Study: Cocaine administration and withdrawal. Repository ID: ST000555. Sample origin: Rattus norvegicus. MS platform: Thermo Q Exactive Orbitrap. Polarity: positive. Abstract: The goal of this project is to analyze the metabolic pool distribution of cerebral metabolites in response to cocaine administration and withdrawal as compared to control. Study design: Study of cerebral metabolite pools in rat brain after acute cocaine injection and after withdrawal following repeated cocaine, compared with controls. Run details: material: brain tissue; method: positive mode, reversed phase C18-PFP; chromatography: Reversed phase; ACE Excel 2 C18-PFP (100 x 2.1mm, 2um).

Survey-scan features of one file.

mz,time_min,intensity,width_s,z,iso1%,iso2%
316.1,4.14,3.4e4,3,-,-,-
657.2,4.14,2.9e4,2,-,-,-
347.3,4.14,2.7e4,3,-,-,-
665.6,4.15,1.0e5,2,1,27,-
810.8,4.15,1.0e5,2,-,-,-
432.7,4.15,4.5e4,2,-,-,-
942.6,4.15,4.3e4,4,-,-,-
315.0,4.15,3.7e4,4,-,-,-
450.4,4.15,3.2e4,3,-,-,-
298.3,4.15,3.0e4,3,-,-,-
269.0,4.15,2.6e4,14,-,-,-
996.1,4.16,6.7e4,3,-,-,-
995.7,4.16,8.2e4,3,-,-,-
909.8,4.16,3.8e4,5,-,-,-
944.6,4.16,3.5e4,3,-,-,-
447.2,4.16,3.1e4,2,1,23,-
320.2,4.16,2.8e4,2,-,-,-
362.1,4.16,2.8e4,3,-,-,-
878.5,4.16,2.6e4,7,-,-,-
466.1,4.17,7.3e4,2,-,-,-
823.7,4.17,6.0e4,4,-,-,-
946.4,4.17,6.0e4,2,-,-,-
224.2,4.17,5.6e4,3,-,-,-
458.7,4.17,5.6e4,2,-,-,-
852.0,4.17,5.0e4,4,1,46,-
968.9,4.17,5.0e4,2,-,-,-
885.3,4.17,4.1e4,8,-,-,-
453.2,4.17,3.8e4,2,-,-,-
960.8,4.17,3.6e4,4,-,-,-
300.2,4.17,3.6e4,5,-,-,-
819.4,4.17,3.0e4,4,-,-,-
876.8,4.17,2.8e4,6,-,-,-
246.1,4.17,2.8e4,4,-,-,-
890.7,4.17,2.7e4,4,1,87,-
678.8,4.17,2.6e4,2,-,-,-
806.6,4.18,9.1e4,3,1,32,-
927.7,4.18,8.6e4,1,-,-,-
687.6,4.18,8.1e4,2,-,-,-
805.7,4.18,7.1e4,4,-,-,-
826.8,4.18,5.2e4,3,-,-,-
935.2,4.18,5.2e4,6,1,58,-
879.5,4.18,5.2e4,3,1,51,-
825.8,4.18,3.6e4,3,-,-,-
829.0,4.18,3.3e4,3,-,-,-
820.7,4.18,3.3e4,4,-,-,-
970.4,4.18,3.1e4,6,-,-,-
943.2,4.18,2.8e4,3,-,-,-
815.0,4.18,2.8e4,3,-,-,-
833.1,4.18,2.7e4,3,-,-,-
784.0,4.18,2.7e4,4,-,-,-
956.7,4.18,2.7e4,2,-,-,-
945.8,4.19,5.6e4,3,1,91,-
886.5,4.19,4.7e4,3,-,-,-
882.6,4.19,4.6e4,3,-,-,-
789.8,4.19,3.8e4,3,-,-,-
884.5,4.19,3.8e4,5,-,-,-
828.2,4.19,3.2e4,4,-,-,-
888.8,4.19,3.0e4,5,1,72,-
905.2,4.19,2.6e4,3,-,-,-
960.5,4.19,2.6e4,5,-,-,-
286.2,4.19,7.6e4,3,-,-,-
294.2,4.19,5.9e4,2,-,-,-
937.2,4.19,5.6e4,3,-,-,-
287.2,4.19,5.2e4,3,-,-,-
882.1,4.19,5.1e4,6,-,-,-
952.2,4.19,5.0e4,4,1,78,-
467.9,4.19,4.6e4,3,-,-,-
955.1,4.19,4.3e4,3,-,-,-
897.9,4.19,3.5e4,3,-,-,-
958.5,4.19,3.1e4,3,-,-,-
969.8,4.19,3.1e4,4,-,-,-
945.1,4.19,3.1e4,5,-,-,-
878.9,4.19,3.0e4,3,-,-,-
285.2,4.19,2.9e4,5,-,-,-
998.2,4.19,2.8e4,3,-,-,-
784.7,4.19,2.7e4,4,-,-,-
288.2,4.19,2.6e4,5,-,-,-
938.0,4.20,7.3e4,3,-,-,-
949.9,4.20,6.4e4,3,1,80,-
473.4,4.20,5.1e4,3,-,-,-
461.9,4.20,4.4e4,3,-,-,-
846.0,4.20,4.2e4,5,-,-,-
467.4,4.20,3.4e4,4,-,-,-
927.1,4.20,3.3e4,4,-,-,-
709.4,4.21,5.7e4,3,-,-,-
856.6,4.21,5.2e4,3,1,55,-
979.4,4.21,4.8e4,2,-,-,-
330.1,4.21,3.6e4,5,-,-,-
972.4,4.21,3.2e4,5,-,-,-
712.4,4.21,3.0e4,2,-,-,-
893.1,4.21,3.0e4,4,-,-,-
999.2,4.21,7.3e4,2,-,-,-
999.8,4.21,2.9e4,3,-,-,-
714.8,4.21,2.6e4,3,-,-,-
391.1,4.21,2.6e4,3,-,-,-
495.4,4.22,7.9e4,3,-,-,-
488.0,4.22,5.7e4,2,-,-,-
731.3,4.22,5.2e4,2,-,-,-
489.1,4.22,4.8e4,1,-,-,-
477.1,4.22,3.5e4,2,-,-,-
476.5,4.23,4.3e4,3,-,-,-
482.4,4.23,3.9e4,3,-,-,-
731.7,4.24,4.6e4,3,-,-,-
914.0,4.24,5.2e4,2,1,43,-
491.1,4.24,3.8e4,4,-,-,-
868.5,4.24,3.2e4,4,-,-,-
272.0,4.24,2.8e4,4,-,-,-
504.4,4.24,2.8e4,4,-,-,-
891.4,4.24,2.6e4,4,-,-,-
497.1,4.25,6.7e4,2,1,21,-
502.8,4.25,6.2e4,2,-,-,-
754.1,4.25,5.3e4,3,-,-,-
931.7,4.25,4.5e4,6,-,-,-
920.3,4.25,3.5e4,3,-,-,-
503.6,4.25,3.4e4,4,-,-,-
987.2,4.27,1.2e5,2,1,71,-
204.9,4.27,1.1e5,16,-,-,-
994.0,4.27,8.2e4,4,1,65,-
986.6,4.27,7.9e4,3,-,-,-
517.5,4.27,7.4e4,3,-,-,-
767.9,4.27,3.1e4,2,-,-,-
971.3,4.27,1.1e5,2,-,-,-
980.9,4.27,9.2e4,3,-,-,-
992.8,4.27,8.0e4,3,1,88,-
995.4,4.27,7.0e4,4,-,-,-
518.5,4.27,6.4e4,2,-,-,-
524.8,4.27,5.6e4,2,-,-,-
511.7,4.27,5.1e4,3,-,-,-
991.9,4.27,4.3e4,3,-,-,-
505.9,4.27,3.5e4,2,-,-,-
766.8,4.27,3.1e4,3,-,-,-
307.2,4.28,7.0e4,2,1,33,-
863.3,4.28,5.4e4,3,-,-,-
998.2,4.28,3.8e4,2,-,-,-
949.1,4.28,3.2e4,3,-,-,-
323.4,4.28,3.2e4,4,-,-,-
324.2,4.28,3.0e4,4,-,-,-
537.6,4.29,7.8e4,4,-,-,-
526.6,4.29,6.6e4,3,1,30,-
532.2,4.29,6.2e4,2,-,-,-
844.8,4.29,4.2e4,3,-,-,-
534.7,4.29,2.8e4,3,-,-,-
520.7,4.30,5.1e4,2,-,-,-
965.8,4.30,4.6e4,3,-,-,-
533.3,4.30,4.2e4,2,-,-,-
526.3,4.30,3.8e4,2,1,51,-
797.7,4.30,9.6e4,3,1,22,-
95.3,4.30,7.7e4,4,-,-,-
865.4,4.30,5.7e4,2,-,-,-
960.7,4.30,3.4e4,2,-,-,-
541.5,4.30,3.2e4,3,-,-,-
394.3,4.30,3.1e4,3,-,-,-
380.3,4.30,2.6e4,2,1,41,-
535.5,4.31,6.1e4,2,1,33,-
968.2,4.31,4.7e4,6,-,-,-
799.8,4.31,3.8e4,2,-,-,-
820.2,4.31,3.4e4,3,-,-,-
963.9,4.32,7.7e4,3,-,-,-
554.1,4.32,7.5e4,2,-,-,-
546.7,4.32,5.7e4,2,-,-,-
954.0,4.32,5.6e4,3,1,48,-
86.5,4.32,3.8e4,4,-,-,-
160.2,4.32,3.7e4,36,-,-,-
938.8,4.32,4.7e4,3,-,-,-
888.8,4.32,4.2e4,5,-,-,-
540.6,4.32,4.0e4,3,-,-,-
959.9,4.32,3.3e4,3,-,-,-
549.8,4.32,2.9e4,3,-,-,-
901.2,4.32,2.7e4,3,-,-,-
550.2,4.33,8.3e4,2,-,-,-
933.1,4.33,5.9e4,5,-,-,-
555.8,4.33,4.6e4,3,1,33,-
875.7,4.33,4.2e4,3,-,-,-
908.2,4.33,4.1e4,1,-,-,-
962.7,4.33,2.8e4,3,1,91,-
561.5,4.34,8.0e4,2,1,47,-
568.9,4.34,7.9e4,3,-,-,-
945.5,4.34,5.0e4,5,1,38,-
975.6,4.34,4.4e4,3,-,-,-
556.3,4.34,2.8e4,3,1,55,-
233.2,4.34,2.7e4,14,-,-,-
570.2,4.35,5.7e4,3,-,-,-
859.7,4.35,5.6e4,4,1,49,-
795.6,4.35,5.2e4,6,-,-,-
957.3,4.35,5.0e4,4,-,-,-
232.0,4.35,3.4e4,7,-,-,-
94.9,4.35,3.3e4,4,-,-,-
933.5,4.35,2.6e4,3,-,-,-
576.1,4.35,6.5e4,2,-,-,-
949.9,4.35,5.8e4,4,-,-,-
564.7,4.35,5.4e4,3,-,-,-
577.1,4.35,5.0e4,3,-,-,-
583.5,4.35,5.0e4,2,-,-,-
863.6,4.35,4.3e4,3,-,-,-
231.0,4.35,4.0e4,3,-,-,-
452.3,4.35,3.5e4,4,-,-,-
890.8,4.35,3.4e4,4,-,-,-
242.0,4.36,7.9e4,3,-,-,-
973.2,4.36,6.8e4,3,1,39,-
944.4,4.36,5.9e4,5,-,-,-
865.9,4.36,4.5e4,3,-,-,-
854.8,4.36,3.5e4,3,-,-,-
764.4,4.36,2.9e4,3,-,-,-
214.1,4.36,2.9e4,5,-,-,-
921.6,4.37,1.0e5,2,-,-,-
932.5,4.37,7.4e4,4,-,-,-
585.1,4.37,7.4e4,2,-,-,-
990.1,4.37,5.9e4,3,-,-,-
994.6,4.37,5.7e4,3,1,92,-
598.2,4.37,5.3e4,3,-,-,-
997.5,4.37,5.3e4,4,-,-,-
900.3,4.37,4.7e4,4,-,-,-
937.5,4.37,4.6e4,3,-,-,-
948.3,4.37,4.0e4,3,1,49,-
934.7,4.37,3.7e4,3,-,-,-
940.9,4.37,3.4e4,2,1,66,-
836.3,4.37,3.2e4,1,-,-,-
248.2,4.37,3.1e4,3,-,-,-
855.2,4.37,2.9e4,2,-,-,-
770.9,4.37,2.8e4,3,-,-,-
347.1,4.37,2.6e4,4,-,-,-
767.9,4.37,2.6e4,3,-,-,-
927.5,4.38,1.1e5,3,1,72,-
917.2,4.38,6.1e4,3,-,-,-
934.2,4.38,5.9e4,3,-,-,-
935.2,4.38,5.9e4,2,1,68,-
943.7,4.38,5.5e4,5,-,-,-
923.6,4.38,4.5e4,3,-,-,-
956.1,4.38,4.3e4,2,-,-,-
764.9,4.38,4.3e4,2,1,41,-
592.0,4.38,4.1e4,2,-,-,-
737.3,4.38,4.0e4,2,-,-,-
759.6,4.38,3.8e4,3,-,-,-
753.3,4.38,3.7e4,2,-,-,-
767.2,4.38,3.5e4,3,-,-,-
968.9,4.38,3.4e4,3,-,-,-
454.4,4.38,3.3e4,4,-,-,-
907.7,4.38,3.3e4,4,-,-,-
579.3,4.38,3.2e4,3,-,-,-
699.2,4.38,3.1e4,2,-,-,-
867.6,4.38,3.0e4,3,-,-,-
693.5,4.38,3.0e4,2,1,39,-
772.1,4.38,2.8e4,2,-,-,-
975.0,4.38,2.8e4,3,-,-,-
942.6,4.38,2.7e4,2,-,-,-
803.0,4.38,2.6e4,2,-,-,-
890.1,4.38,7.6e4,2,-,-,-
985.9,4.38,7.0e4,5,-,-,-
605.4,4.38,5.9e4,3,1,59,-
996.8,4.38,5.7e4,3,-,-,-
613.0,4.38,4.7e4,2,-,-,-
999.2,4.38,3.5e4,8,-,-,-
910.4,4.38,3.4e4,3,1,46,-
912.4,4.38,3.3e4,2,-,-,-
696.2,4.38,3.0e4,2,-,-,-
450.2,4.38,2.9e4,3,-,-,-
848.7,4.38,2.8e4,6,1,46,-
834.7,4.38,2.8e4,5,-,-,-
862.2,4.38,2.6e4,2,-,-,-
953.1,4.39,5.3e4,4,-,-,-
980.2,4.39,5.2e4,3,-,-,-
463.0,4.39,4.8e4,3,-,-,-
594.1,4.39,4.8e4,2,1,31,-
599.8,4.39,3.7e4,2,-,-,-
464.1,4.39,3.6e4,5,-,-,-
607.1,4.39,2.7e4,3,-,-,-
793.1,4.39,2.7e4,4,-,-,-
614.6,4.40,5.2e4,2,1,30,21
972.3,4.40,4.1e4,6,-,-,-
959.8,4.40,3.8e4,4,-,-,-
475.1,4.40,3.4e4,2,-,-,-
626.2,4.41,1.1e5,2,1,24,-
991.8,4.41,8.5e4,4,1,37,-
989.7,4.41,7.0e4,3,1,66,-
474.0,4.41,6.3e4,2,-,-,-
484.7,4.41,5.2e4,2,1,44,-
456.7,4.41,3.3e4,2,-,-,-
992.6,4.42,5.4e4,5,-,-,-
981.5,4.42,5.1e4,4,-,-,-
486.3,4.42,5.0e4,3,1,52,-
629.2,4.42,4.7e4,2,1,22,-
634.7,4.42,4.2e4,2,-,-,-
480.5,4.42,2.9e4,4,-,-,-
635.6,4.42,2.8e4,2,-,-,-
978.2,4.43,5.3e4,3,1,58,-
839.9,4.43,4.9e4,3,-,-,-
986.7,4.43,4.2e4,4,-,-,-
496.0,4.43,7.1e4,2,-,-,-
497.3,4.43,6.3e4,3,-,-,-
843.1,4.43,3.3e4,7,-,-,-
638.2,4.43,2.9e4,3,-,-,-
796.7,4.43,2.8e4,3,-,-,-
291.2,4.43,2.6e4,3,-,-,-
655.2,4.44,7.3e4,2,-,-,-
290.2,4.44,5.7e4,2,-,-,-
951.8,4.44,3.6e4,4,-,-,-
491.8,4.44,3.6e4,2,-,-,-
778.0,4.44,3.4e4,2,-,-,-
792.6,4.44,3.1e4,3,-,-,-
236.1,4.44,2.9e4,3,-,-,-
670.0,4.45,8.2e4,3,-,-,-
789.1,4.45,6.8e4,3,-,-,-
175.0,4.45,4.9e4,48,-,-,-
508.4,4.45,3.3e4,4,1,45,-
649.3,4.45,3.2e4,3,-,-,-
761.6,4.45,2.9e4,3,-,-,-
903.9,4.45,2.7e4,3,-,-,-
907.2,4.45,2.7e4,4,-,-,-
894.5,4.45,2.7e4,3,-,-,-
808.1,4.45,2.7e4,3,-,-,-
871.2,4.46,9.3e4,4,-,-,-
770.3,4.46,9.1e4,2,-,-,-
818.1,4.46,6.3e4,3,-,-,-
985.5,4.46,6.0e4,5,-,-,-
805.8,4.46,5.6e4,3,1,64,-
851.3,4.46,5.2e4,3,1,51,-
756.6,4.46,4.7e4,3,1,66,-
723.1,4.46,4.6e4,2,-,-,-
852.7,4.46,4.5e4,4,1,39,-
776.3,4.46,4.4e4,3,-,-,-
884.5,4.46,4.4e4,4,-,-,-
931.9,4.46,3.8e4,2,1,72,-
857.0,4.46,3.6e4,3,-,-,-
714.9,4.46,3.6e4,2,-,-,-
944.3,4.46,3.5e4,3,1,61,-
762.1,4.46,3.4e4,3,-,-,-
506.8,4.46,3.1e4,3,-,-,-
781.3,4.46,3.0e4,3,-,-,-
771.7,4.46,2.9e4,3,-,-,-
934.0,4.46,2.9e4,3,-,-,-
919.5,4.46,2.7e4,5,-,-,-
283.1,4.46,2.6e4,16,-,-,-
826.7,4.46,2.6e4,4,-,-,-
981.0,4.46,2.6e4,2,-,-,-
865.9,4.46,1.1e5,2,1,34,-
809.1,4.46,1.1e5,2,-,-,-
187.0,4.46,9.8e4,55,-,-,-
810.6,4.46,8.1e4,4,-,-,-
819.1,4.46,7.3e4,3,-,-,-
702.6,4.46,7.2e4,3,-,-,-
721.8,4.46,6.6e4,2,-,-,-
871.8,4.46,5.8e4,3,-,-,-
887.2,4.46,5.1e4,3,1,56,-
720.8,4.46,4.7e4,2,-,-,-
501.0,4.46,4.7e4,2,-,-,-
820.9,4.46,4.4e4,2,1,50,-
684.4,4.46,4.3e4,2,-,-,-
509.5,4.46,4.2e4,3,-,-,-
723.7,4.46,4.1e4,3,-,-,-
877.6,4.46,4.0e4,3,-,-,-
784.9,4.46,3.7e4,3,1,45,-
464.2,4.46,3.7e4,2,-,-,-
751.7,4.46,3.7e4,3,1,42,-
885.2,4.46,3.1e4,3,-,-,-
658.5,4.46,3.1e4,3,-,-,-
824.8,4.46,3.0e4,3,-,-,-
898.7,4.46,2.9e4,3,1,56,-
838.2,4.46,2.8e4,3,-,-,-
845.1,4.46,2.8e4,6,-,-,-
862.6,4.46,2.7e4,4,-,-,-
920.7,4.46,2.6e4,3,-,-,-
942.2,4.47,1.1e5,2,1,21,-
864.9,4.47,9.5e4,1,-,-,-
518.0,4.47,8.9e4,2,1,39,-
811.1,4.47,8.0e4,3,1,52,-
865.5,4.47,7.1e4,3,-,-,-
247.2,4.47,6.8e4,3,-,-,-
816.5,4.47,6.4e4,3,-,-,-
817.3,4.47,6.1e4,3,-,-,-
877.0,4.47,4.8e4,2,-,-,-
466.8,4.47,4.7e4,2,-,-,-
513.9,4.47,4.6e4,2,-,-,-
783.6,4.47,4.4e4,4,-,-,-
795.0,4.47,4.1e4,4,-,-,-
873.6,4.47,4.1e4,2,-,-,-
803.0,4.47,4.0e4,5,-,-,-
254.8,4.47,4.0e4,3,-,-,-
795.9,4.47,3.9e4,3,1,65,-
830.5,4.47,3.7e4,3,-,-,-
822.7,4.47,3.3e4,2,-,-,-
883.5,4.47,3.1e4,3,-,-,-
701.2,4.47,3.0e4,3,-,-,-
679.1,4.47,2.9e4,1,-,-,-
913.2,4.47,2.8e4,4,-,-,-
818.7,4.48,6.7e4,3,1,67,-
815.6,4.48,6.1e4,3,-,-,-
449.2,4.48,5.1e4,2,-,-,-
830.9,4.48,3.8e4,3,-,-,-
284.1,4.48,3.6e4,3,-,-,-
516.2,4.48,3.5e4,2,-,-,-
990.1,4.48,3.0e4,2,-,-,-
823.3,4.48,2.9e4,4,-,-,-
210.2,4.48,1.0e5,3,-,-,-
699.4,4.48,6.0e4,2,-,-,-
231.2,4.48,5.6e4,2,-,-,-
449.7,4.48,5.5e4,3,-,-,-
255.2,4.48,5.2e4,4,-,-,-
258.1,4.48,3.7e4,2,-,-,-
519.8,4.48,3.1e4,2,-,-,-
843.9,4.48,3.1e4,7,-,-,-
